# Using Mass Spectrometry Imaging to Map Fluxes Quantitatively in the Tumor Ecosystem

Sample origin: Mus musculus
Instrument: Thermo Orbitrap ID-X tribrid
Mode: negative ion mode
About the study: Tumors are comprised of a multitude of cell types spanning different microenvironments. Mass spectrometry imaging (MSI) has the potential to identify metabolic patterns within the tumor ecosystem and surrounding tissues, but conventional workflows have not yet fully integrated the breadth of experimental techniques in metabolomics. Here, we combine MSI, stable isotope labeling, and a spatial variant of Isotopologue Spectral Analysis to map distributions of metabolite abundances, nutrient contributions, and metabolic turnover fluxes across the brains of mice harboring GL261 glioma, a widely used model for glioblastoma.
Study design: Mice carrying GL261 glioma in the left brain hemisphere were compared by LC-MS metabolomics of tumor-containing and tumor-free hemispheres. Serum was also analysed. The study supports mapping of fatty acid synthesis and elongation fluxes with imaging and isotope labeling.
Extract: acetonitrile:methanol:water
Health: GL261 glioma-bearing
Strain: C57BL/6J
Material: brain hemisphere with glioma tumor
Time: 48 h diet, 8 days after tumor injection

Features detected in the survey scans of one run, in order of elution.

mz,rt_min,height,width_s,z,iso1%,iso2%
194.030,5.79,3.0e3,19,-,-,-
358.880,5.79,2.8e3,15,-,-,-
335.902,5.79,2.8e3,13,-,-,-
234.932,5.79,2.6e3,13,-,-,-
311.094,5.79,2.4e3,13,-,-,-
350.861,5.79,2.4e3,12,-,-,-
370.869,5.79,2.1e3,19,-,-,-
372.971,5.79,2.1e3,12,-,-,-
310.090,5.79,2.0e3,13,-,-,-
160.949,5.79,1.9e3,19,-,-,-
159.030,5.82,2.2e4,12,1,6,-
96.977,5.82,2.1e4,29,-,-,-
112.052,5.82,1.8e4,88,-,-,-
99.926,5.82,1.4e4,19,-,-,-
195.906,5.82,7.5e3,15,1,10,-
156.946,5.82,7.0e3,11,-,-,-
92.022,5.82,6.1e3,25,-,-,-
133.042,5.82,6.0e3,8,-,-,-
117.929,5.82,4.4e3,23,-,-,-
474.843,5.82,4.1e3,15,1,37,28
136.052,5.82,3.9e3,11,-,-,-
306.077,5.82,3.8e3,12,-,-,-
115.040,5.82,3.7e3,19,-,-,-
144.975,5.82,3.7e3,32,-,-,-
121.041,5.82,3.5e3,25,-,-,-
80.965,5.82,3.3e3,30,-,-,-
236.953,5.82,3.1e3,15,-,-,-
96.970,5.82,3.0e3,23,-,-,-
143.916,5.82,2.9e3,15,-,-,-
388.131,5.82,2.8e3,10,-,-,-
188.056,5.82,2.7e3,17,-,-,-
192.911,5.82,2.7e3,15,-,-,-
247.104,5.82,2.3e3,12,-,-,-
298.913,5.82,2.0e3,12,-,-,-
113.024,5.82,1.9e3,45,-,-,-
116.927,5.85,5.5e3,8,-,-,-
135.048,5.85,4.8e3,12,-,-,-
383.114,5.85,4.7e3,12,-,-,-
194.903,5.85,4.5e3,10,-,-,-
179.056,5.85,3.5e3,21,-,-,-
114.934,5.85,2.6e3,15,-,-,-
118.049,5.89,1.0e4,8,-,-,-
201.071,5.89,9.0e3,13,-,-,-
78.958,5.89,7.7e3,12,-,-,-
132.038,5.89,6.0e3,13,-,-,-
134.045,5.89,5.7e3,15,-,-,-
242.052,5.89,2.2e3,12,-,-,-
90.019,5.89,2.0e3,11,-,-,-
273.883,5.89,2.0e3,15,-,-,-
297.973,5.92,2.5e4,8,-,-,-
103.039,5.92,2.3e4,9,-,-,-
79.957,5.92,2.1e4,8,-,-,-
74.025,5.92,1.4e4,13,-,-,-
292.017,5.92,8.0e3,10,-,-,-
119.054,5.92,7.2e3,9,-,-,-
266.941,5.92,3.8e3,8,-,-,-
188.963,5.92,2.8e3,11,-,-,-
335.096,5.92,2.6e3,16,-,-,-
200.068,5.92,2.2e3,23,-,-,-
271.004,5.95,2.7e4,16,-,-,-
110.984,5.98,1.5e4,7,-,-,-
164.000,5.98,5.1e3,9,-,-,-
624.070,6.01,2.5e4,10,-,-,-
196.895,6.01,3.7e3,11,-,-,-
254.034,6.01,3.5e3,18,-,-,-
74.024,6.01,2.7e3,20,-,-,-
76.969,6.04,2.5e4,31,-,-,-
110.984,6.04,2.5e4,16,-,-,-
475.087,6.04,1.7e4,10,-,-,-
611.046,6.04,2.8e3,9,-,-,-
128.007,6.04,2.6e3,12,-,-,-
475.083,6.07,2.9e4,9,-,-,-
106.981,6.07,2.8e4,10,-,-,-
161.045,6.07,2.7e4,7,-,-,-
624.066,6.07,2.6e4,11,-,-,-
474.080,6.07,2.6e4,10,-,-,-
478.093,6.07,2.3e4,10,-,-,-
596.087,6.07,1.9e4,7,1,26,-
749.084,6.07,1.7e4,9,-,-,-
124.003,6.07,1.7e4,12,-,-,-
721.102,6.07,1.3e4,7,1,46,39
479.097,6.07,1.3e4,9,1,42,-
601.104,6.07,1.1e4,7,1,55,-
134.047,6.07,7.8e3,26,-,-,-
81.952,6.07,7.3e3,9,-,-,-
874.099,6.07,6.4e3,9,-,-,-
351.064,6.07,6.3e3,12,-,-,-
751.081,6.07,5.6e3,7,-,-,-
726.112,6.07,5.5e3,7,-,-,-
85.029,6.07,5.5e3,9,-,-,-
93.973,6.07,4.6e3,12,-,-,-
458.048,6.07,4.3e3,5,-,-,-
486.032,6.07,3.9e3,11,-,-,-
207.990,6.07,3.6e3,10,-,-,-
142.051,6.07,2.2e3,54,-,-,-
699.138,6.07,1.8e3,7,-,-,-
125.006,6.10,4.0e4,10,1,12,18
163.052,6.10,3.7e4,7,-,-,-
472.073,6.10,2.8e4,7,-,-,-
474.083,6.10,2.3e4,10,-,-,-
165.059,6.10,1.9e4,5,-,-,-
171.006,6.10,1.8e4,9,-,-,-
125.004,6.10,1.8e4,12,-,-,-
79.956,6.10,1.6e4,10,-,-,-
164.055,6.10,1.5e4,7,-,-,-
126.905,6.10,1.5e4,14,-,-,-
101.024,6.10,1.1e4,12,-,-,-
167.997,6.10,6.7e3,9,-,-,-
149.987,6.10,6.1e3,9,-,-,-
236.000,6.10,6.0e3,12,-,-,-
164.000,6.10,6.0e3,9,-,-,-
626.065,6.10,5.8e3,11,-,-,-
599.091,6.10,3.6e3,5,-,-,-
123.595,6.10,3.3e3,9,-,-,-
147.057,6.10,3.2e3,12,-,-,-
88.039,6.13,2.2e4,7,-,-,-
174.016,6.13,2.1e4,5,-,-,-
130.051,6.13,1.2e4,12,-,-,-
124.015,6.13,4.1e3,10,-,-,-
145.051,6.13,3.9e3,21,-,-,-
284.269,6.13,3.3e3,10,-,-,-
96.970,6.13,3.2e3,14,-,-,-
123.995,6.13,3.0e3,10,-,-,-
124.018,6.13,2.6e3,10,-,-,-
381.111,6.16,3.0e4,9,1,23,15
384.121,6.16,2.2e4,9,-,-,-
152.996,6.16,5.8e3,10,-,-,-
245.090,6.16,5.4e3,12,-,-,-
156.006,6.16,5.4e3,9,-,-,-
124.013,6.16,4.1e3,16,-,-,-
99.045,6.16,2.9e3,9,-,-,-
321.106,6.19,3.5e4,10,-,-,-
256.096,6.19,3.4e4,10,1,14,14
164.056,6.19,3.1e4,7,-,-,-
197.022,6.19,2.2e4,9,1,15,-
91.050,6.19,2.1e4,7,-,-,-
91.021,6.19,2.1e4,22,-,-,-
431.092,6.19,1.9e4,10,-,-,-
128.035,6.19,1.9e4,83,-,-,-
259.106,6.19,1.8e4,14,-,-,-
167.066,6.19,1.7e4,10,-,-,-
435.105,6.19,1.7e4,9,-,-,-
436.109,6.19,1.6e4,10,1,46,-
434.102,6.19,1.4e4,9,-,-,-
200.032,6.19,1.2e4,10,-,-,-
166.062,6.19,1.1e4,10,-,-,-
432.095,6.19,9.7e3,9,-,-,-
302.101,6.19,8.8e3,10,-,-,-
242.080,6.19,7.4e3,10,-,-,-
226.049,6.19,3.9e3,7,-,-,-
78.967,6.19,3.9e3,19,-,-,-
148.040,6.19,2.8e3,22,-,-,-
387.165,6.21,3.9e4,9,1,23,17
390.175,6.21,2.7e4,9,-,-,-
386.147,6.21,1.4e4,9,-,-,-
255.077,6.21,9.8e3,7,-,-,-
218.067,6.21,8.7e3,7,-,-,-
145.014,6.21,7.0e3,12,-,-,-
125.018,6.21,5.9e3,10,-,-,-
93.019,6.21,4.7e3,9,-,-,-
177.040,6.21,4.2e3,12,-,-,-
97.028,6.21,3.7e3,7,-,-,-
150.058,6.24,3.4e4,12,-,-,-
193.073,6.24,2.7e4,7,-,-,-
131.059,6.24,2.4e4,9,-,-,-
283.114,6.24,2.1e4,7,-,-,-
152.534,6.24,2.1e4,7,-,-,-
192.069,6.24,2.0e4,7,-,-,-
95.980,6.24,2.0e4,10,-,-,-
153.538,6.24,1.9e4,9,-,-,-
101.024,6.24,1.8e4,24,-,-,-
195.079,6.24,1.7e4,7,-,-,-
154.541,6.24,1.7e4,10,-,-,-
209.030,6.24,1.6e4,10,-,-,-
154.040,6.24,1.6e4,9,-,-,-
146.043,6.24,1.3e4,9,-,-,-
96.977,6.24,1.3e4,10,-,-,-
272.089,6.24,1.2e4,7,-,-,-
220.074,6.24,1.1e4,9,-,-,-
277.106,6.24,1.0e4,9,-,-,-
151.061,6.24,9.8e3,8,-,-,-
275.099,6.24,9.2e3,9,-,-,-
77.970,6.24,9.0e3,17,-,-,-
219.071,6.24,8.9e3,10,-,-,-
105.936,6.24,8.0e3,17,-,-,-
274.096,6.24,8.0e3,9,-,-,-
433.098,6.24,8.0e3,14,-,-,-
221.077,6.24,7.9e3,9,-,-,-
152.044,6.24,7.8e3,12,-,-,-
157.123,6.24,6.5e3,17,-,-,-
228.081,6.24,6.3e3,10,-,-,-
156.046,6.24,5.7e3,7,-,-,-
99.020,6.24,5.2e3,12,-,-,-
331.117,6.24,4.9e3,10,-,-,-
199.170,6.24,4.2e3,10,-,-,-
227.202,6.24,3.9e3,12,-,-,-
116.934,6.24,3.2e3,21,-,-,-
223.084,6.24,2.6e3,9,-,-,-
667.119,6.27,3.9e4,10,1,32,31
312.086,6.27,3.6e4,7,-,-,-
